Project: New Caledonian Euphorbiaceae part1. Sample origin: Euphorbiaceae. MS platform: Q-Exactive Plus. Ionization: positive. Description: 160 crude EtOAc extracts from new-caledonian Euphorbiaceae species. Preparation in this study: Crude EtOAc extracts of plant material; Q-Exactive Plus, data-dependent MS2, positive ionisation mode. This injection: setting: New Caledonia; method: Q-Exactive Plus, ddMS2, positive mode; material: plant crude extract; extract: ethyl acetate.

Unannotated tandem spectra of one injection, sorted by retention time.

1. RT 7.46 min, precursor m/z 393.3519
69.0705 Th, 18
81.0704 Th, 64
95.0860 Th, 100
105.0702 Th, 21
107.0858 Th, 35
109.1015 Th, 50
119.0858 Th, 28
121.1014 Th, 38
123.1170 Th, 33
133.1013 Th, 34
135.1170 Th, 36
137.1326 Th, 59
147.1168 Th, 40
149.1326 Th, 30
161.1326 Th, 24
175.1481 Th, 29
187.1482 Th, 34
189.1638 Th, 34
191.1797 Th, 19
201.1639 Th, 24
203.1797 Th, 39
393.3516 Th, 20

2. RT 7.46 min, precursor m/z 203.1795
55.0550 Th, 5
67.0550 Th, 7
69.0706 Th, 13
81.0704 Th, 25
83.0861 Th, 6
91.0548 Th, 10
93.0703 Th, 15
95.0860 Th, 46
105.0703 Th, 38
107.0859 Th, 30
109.1015 Th, 43
111.9687 Th, 5
112.9673 Th, 5
119.0857 Th, 35
121.1014 Th, 21
123.1171 Th, 6
133.1013 Th, 63
135.1168 Th, 6
147.1169 Th, 63
161.1325 Th, 31
175.1483 Th, 12
203.1796 Th, 100

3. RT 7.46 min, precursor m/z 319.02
118.0417 Th, 4
182.9951 Th, 7
192.9794 Th, 11
210.9901 Th, 100
211.9935 Th, 5
224.9695 Th, 4
229.0005 Th, 8
234.0060 Th, 12

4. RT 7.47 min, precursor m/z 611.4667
55.0550 Th, 33
67.0548 Th, 69
69.0704 Th, 37
79.0547 Th, 49
81.0703 Th, 97
93.0703 Th, 78
95.0859 Th, 100
105.0701 Th, 44
107.0858 Th, 58
109.1013 Th, 60
119.0857 Th, 65
121.1013 Th, 63
131.0855 Th, 42
133.1011 Th, 55
135.1168 Th, 43
145.1012 Th, 43
147.1167 Th, 47
159.1168 Th, 49
161.1321 Th, 33
171.1168 Th, 39
173.1320 Th, 32
185.1325 Th, 32

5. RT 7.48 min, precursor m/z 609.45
67.0548 Th, 69
69.0705 Th, 39
79.0547 Th, 43
81.0703 Th, 99
93.0703 Th, 67
95.0859 Th, 100
105.0702 Th, 31
107.0858 Th, 63
109.1014 Th, 49
119.0857 Th, 52
121.1013 Th, 48
131.0858 Th, 43
133.1011 Th, 50
135.1167 Th, 37
145.1011 Th, 57
147.1165 Th, 33
157.1009 Th, 39
159.1167 Th, 42
169.1007 Th, 35
171.1168 Th, 40
183.1169 Th, 43
185.1322 Th, 32

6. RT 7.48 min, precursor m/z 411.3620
69.0705 Th, 43
81.0704 Th, 66
83.0861 Th, 22
93.0703 Th, 29
95.0859 Th, 100
105.0702 Th, 26
107.0859 Th, 61
109.1015 Th, 61
119.0857 Th, 40
121.1014 Th, 55
123.1170 Th, 29
133.1013 Th, 46
135.1168 Th, 64
137.1325 Th, 24
147.1169 Th, 44
149.1326 Th, 22
161.1323 Th, 30
163.1482 Th, 22
187.1480 Th, 33
189.1638 Th, 58
191.1794 Th, 25
203.1797 Th, 72

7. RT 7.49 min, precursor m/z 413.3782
57.0706 Th, 38
69.0706 Th, 65
71.0862 Th, 39
81.0705 Th, 87
83.0861 Th, 32
95.0860 Th, 100
97.1016 Th, 35
105.0703 Th, 47
107.0860 Th, 43
109.1016 Th, 59
119.0858 Th, 32
121.1013 Th, 40
123.1170 Th, 34
133.1013 Th, 54
135.1170 Th, 39
145.1012 Th, 40
147.1168 Th, 46
159.1170 Th, 93
161.1325 Th, 45
173.1326 Th, 37
213.1639 Th, 30
395.3681 Th, 43

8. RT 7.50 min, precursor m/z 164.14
72.9378 Th, 17
89.0392 Th, 3
90.9482 Th, 8
107.0496 Th, 2
107.0859 Th, 5
113.9640 Th, 65
117.0337 Th, 6
118.0372 Th, 2
119.0494 Th, 3
131.9744 Th, 20
135.0442 Th, 15
136.0475 Th, 6
145.0286 Th, 8
146.0319 Th, 5
147.0442 Th, 20
164.1435 Th, 100

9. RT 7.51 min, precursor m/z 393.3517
69.0705 Th, 21
81.0704 Th, 59
83.0861 Th, 21
95.0859 Th, 100
105.0702 Th, 23
107.0858 Th, 33
109.1015 Th, 55
119.0856 Th, 26
121.1014 Th, 38
123.1170 Th, 40
133.1011 Th, 35
135.1169 Th, 33
137.1324 Th, 47
147.1169 Th, 42
149.1324 Th, 26
161.1324 Th, 30
175.1482 Th, 29
187.1479 Th, 37
189.1640 Th, 29
201.1637 Th, 31
203.1794 Th, 38
393.3521 Th, 21

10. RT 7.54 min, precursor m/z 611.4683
67.0547 Th, 62
69.0703 Th, 38
79.0545 Th, 37
81.0702 Th, 100
83.0860 Th, 30
91.0544 Th, 31
93.0701 Th, 65
95.0857 Th, 81
105.0700 Th, 38
107.0856 Th, 48
109.1012 Th, 45
119.0854 Th, 53
121.1010 Th, 48
131.0853 Th, 38
133.1009 Th, 61
135.1165 Th, 44
145.1009 Th, 43
147.1164 Th, 45
159.1167 Th, 36
161.1320 Th, 41
171.1161 Th, 34
173.1319 Th, 37

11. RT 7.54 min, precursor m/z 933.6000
232.1306 Th, 4
350.1940 Th, 30
351.1973 Th, 20
368.2049 Th, 5
477.2943 Th, 6
478.2970 Th, 8
495.3052 Th, 4
496.3085 Th, 5
577.3468 Th, 56
578.3501 Th, 99
579.3529 Th, 29
595.3575 Th, 12
596.3610 Th, 19
597.3627 Th, 6
704.4474 Th, 5
705.4495 Th, 18
706.4518 Th, 8
804.4991 Th, 8
805.5019 Th, 49
806.5045 Th, 30
807.5135 Th, 4
933.6047 Th, 100

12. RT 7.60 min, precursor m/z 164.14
72.9381 Th, 27
90.9486 Th, 11
107.0863 Th, 3
113.9646 Th, 100
131.9750 Th, 30
135.0448 Th, 8
136.0482 Th, 4
145.0293 Th, 4

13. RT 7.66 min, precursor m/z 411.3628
55.0550 Th, 21
57.0707 Th, 22
67.0550 Th, 37
69.0706 Th, 50
81.0341 Th, 29
81.0705 Th, 100
83.0861 Th, 46
93.0703 Th, 19
95.0861 Th, 84
107.0860 Th, 31
109.1016 Th, 56
119.0859 Th, 20
121.1016 Th, 30
123.1172 Th, 26
133.1013 Th, 18
135.1170 Th, 30
137.1328 Th, 27
147.1171 Th, 21
149.1326 Th, 17
159.1171 Th, 18
189.1638 Th, 20
411.3634 Th, 26

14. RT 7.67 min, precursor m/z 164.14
72.9378 Th, 18
90.9483 Th, 7
107.0861 Th, 3
113.9641 Th, 63
131.9745 Th, 17
135.0443 Th, 2
164.1436 Th, 100

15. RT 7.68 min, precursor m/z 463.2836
131.0472 Th, 7
355.2255 Th, 87
356.2289 Th, 16
463.2829 Th, 100

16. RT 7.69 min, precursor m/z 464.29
81.0706 Th, 4
95.0864 Th, 4
109.1017 Th, 5
131.0471 Th, 10
355.2253 Th, 100
356.2286 Th, 54
357.2325 Th, 4
464.2863 Th, 79

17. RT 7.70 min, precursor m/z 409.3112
57.0706 Th, 21
69.0706 Th, 100
81.0704 Th, 35
83.0861 Th, 37
95.0861 Th, 41
107.0859 Th, 21
109.1015 Th, 25
119.0859 Th, 13
121.1014 Th, 20
123.1170 Th, 13
133.1015 Th, 14
135.1170 Th, 19
137.1327 Th, 22
147.1171 Th, 13
149.1327 Th, 14
159.1168 Th, 12
161.1329 Th, 13
175.1485 Th, 12
189.1639 Th, 13
201.1279 Th, 17
284.1772 Th, 63
285.1831 Th, 13

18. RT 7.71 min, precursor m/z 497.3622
81.0703 Th, 7
89.0601 Th, 9
95.0858 Th, 13
109.1013 Th, 8
119.0857 Th, 14
121.1013 Th, 7
125.0598 Th, 6
133.1012 Th, 9
135.1168 Th, 6
139.0754 Th, 8
147.1168 Th, 6
175.1118 Th, 11
187.1481 Th, 6
189.1637 Th, 100
190.1670 Th, 8
215.1429 Th, 21
229.1587 Th, 45
231.1743 Th, 7
233.1536 Th, 29
247.1691 Th, 16
465.3326 Th, 6
497.3622 Th, 11

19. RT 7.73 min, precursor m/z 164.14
72.9377 Th, 22
90.9481 Th, 10
113.9639 Th, 83
131.9743 Th, 24
147.0440 Th, 4
164.1433 Th, 100

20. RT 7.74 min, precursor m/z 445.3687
57.0707 Th, 42
69.0706 Th, 60
71.0863 Th, 40
81.0705 Th, 70
83.0861 Th, 37
93.0704 Th, 29
95.0861 Th, 81
97.1017 Th, 36
107.0860 Th, 57
109.1016 Th, 68
121.1015 Th, 36
123.1173 Th, 35
135.1171 Th, 28
137.1324 Th, 25
147.1166 Th, 27
173.0963 Th, 51
175.1121 Th, 67
191.1069 Th, 100
269.1907 Th, 26
287.2009 Th, 70
409.3462 Th, 44
427.3595 Th, 25

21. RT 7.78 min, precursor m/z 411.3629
57.0706 Th, 8
69.0706 Th, 10
71.0862 Th, 9
81.0705 Th, 73
83.0860 Th, 9
85.1017 Th, 7
93.0704 Th, 8
95.0860 Th, 23
97.1017 Th, 6
107.0495 Th, 12
107.0860 Th, 10
109.1015 Th, 13
121.1014 Th, 8
123.1171 Th, 7
135.1170 Th, 9
137.1325 Th, 8
147.1169 Th, 6
149.1326 Th, 6
157.1013 Th, 12
159.1170 Th, 6
163.1484 Th, 6
411.3626 Th, 100

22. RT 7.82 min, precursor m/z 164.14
72.9378 Th, 21
90.9482 Th, 6
113.9641 Th, 79
131.9745 Th, 20
164.1436 Th, 100

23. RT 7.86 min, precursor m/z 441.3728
57.0707 Th, 26
69.0706 Th, 40
81.0705 Th, 77
83.0861 Th, 41
93.0704 Th, 27
95.0861 Th, 100
97.1017 Th, 24
107.0861 Th, 51
109.1016 Th, 78
119.0859 Th, 32
121.1015 Th, 60
123.1172 Th, 53
133.1013 Th, 44
135.1171 Th, 63
137.1327 Th, 60
147.1170 Th, 43
149.1328 Th, 53
159.1173 Th, 24
161.1327 Th, 36
189.1639 Th, 30
203.1796 Th, 28
217.1953 Th, 24

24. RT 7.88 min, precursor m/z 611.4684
67.0549 Th, 72
69.0705 Th, 38
79.0548 Th, 39
81.0704 Th, 93
83.0860 Th, 30
91.0546 Th, 30
93.0703 Th, 70
95.0859 Th, 100
105.0703 Th, 42
107.0859 Th, 57
109.1015 Th, 47
119.0857 Th, 53
121.1014 Th, 55
131.0857 Th, 33
133.1013 Th, 56
135.1169 Th, 43
145.1012 Th, 47
147.1168 Th, 52
159.1168 Th, 42
161.1324 Th, 30
173.1327 Th, 35
283.2632 Th, 53

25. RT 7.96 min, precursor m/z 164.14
72.9377 Th, 16
90.9482 Th, 7
113.9640 Th, 64
131.9744 Th, 17
164.1435 Th, 100

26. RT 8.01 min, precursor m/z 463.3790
55.0550 Th, 17
57.0707 Th, 43
63.9261 Th, 21
69.0705 Th, 46
71.0861 Th, 24
81.0705 Th, 23
83.0861 Th, 35
85.1017 Th, 15
95.0859 Th, 21
97.1015 Th, 22
137.0599 Th, 30
139.0754 Th, 47
151.0753 Th, 23
165.0550 Th, 25
165.0912 Th, 15
167.0703 Th, 16
177.0913 Th, 100
179.0702 Th, 28
193.0859 Th, 16
403.3579 Th, 16
417.3749 Th, 15
445.3682 Th, 34

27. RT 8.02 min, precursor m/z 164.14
72.9377 Th, 13
90.9481 Th, 4
113.9639 Th, 48
131.9742 Th, 13
164.1433 Th, 100

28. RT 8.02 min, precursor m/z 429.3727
57.0706 Th, 56
69.0705 Th, 66
71.0861 Th, 59
81.0703 Th, 70
83.0860 Th, 58
93.0703 Th, 32
95.0858 Th, 77
97.0653 Th, 41
97.1014 Th, 36
107.0858 Th, 48
109.0649 Th, 31
109.1014 Th, 61
121.1010 Th, 42
123.1169 Th, 29
135.1168 Th, 36
147.1166 Th, 31
159.1166 Th, 43
165.0909 Th, 100
175.1117 Th, 47
311.2946 Th, 84
393.3518 Th, 36
411.3626 Th, 48

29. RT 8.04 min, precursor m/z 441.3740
64.0476 Th, 25
69.0712 Th, 62
81.0711 Th, 73
83.0868 Th, 33
93.0712 Th, 41
95.0868 Th, 100
105.0711 Th, 28
107.0868 Th, 66
109.1024 Th, 80
119.0868 Th, 35
121.1025 Th, 63
123.1181 Th, 45
133.1024 Th, 40
135.1181 Th, 55
145.1025 Th, 25
147.1182 Th, 40
149.1339 Th, 33
159.1182 Th, 32
161.1339 Th, 36
173.1341 Th, 27
175.1498 Th, 29
189.1654 Th, 25

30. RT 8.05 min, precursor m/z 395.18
57.0711 Th, 6
69.0712 Th, 12
71.0869 Th, 4
81.0712 Th, 11
83.0868 Th, 6
95.0868 Th, 12
98.0977 Th, 100
99.1010 Th, 5
105.0711 Th, 5
107.0869 Th, 5
109.1024 Th, 8
121.1027 Th, 4
123.1182 Th, 4
133.1025 Th, 7
145.1026 Th, 8
147.1183 Th, 6
159.1183 Th, 8
161.1342 Th, 3
173.1342 Th, 4
182.1557 Th, 15
311.1201 Th, 53
312.1226 Th, 5
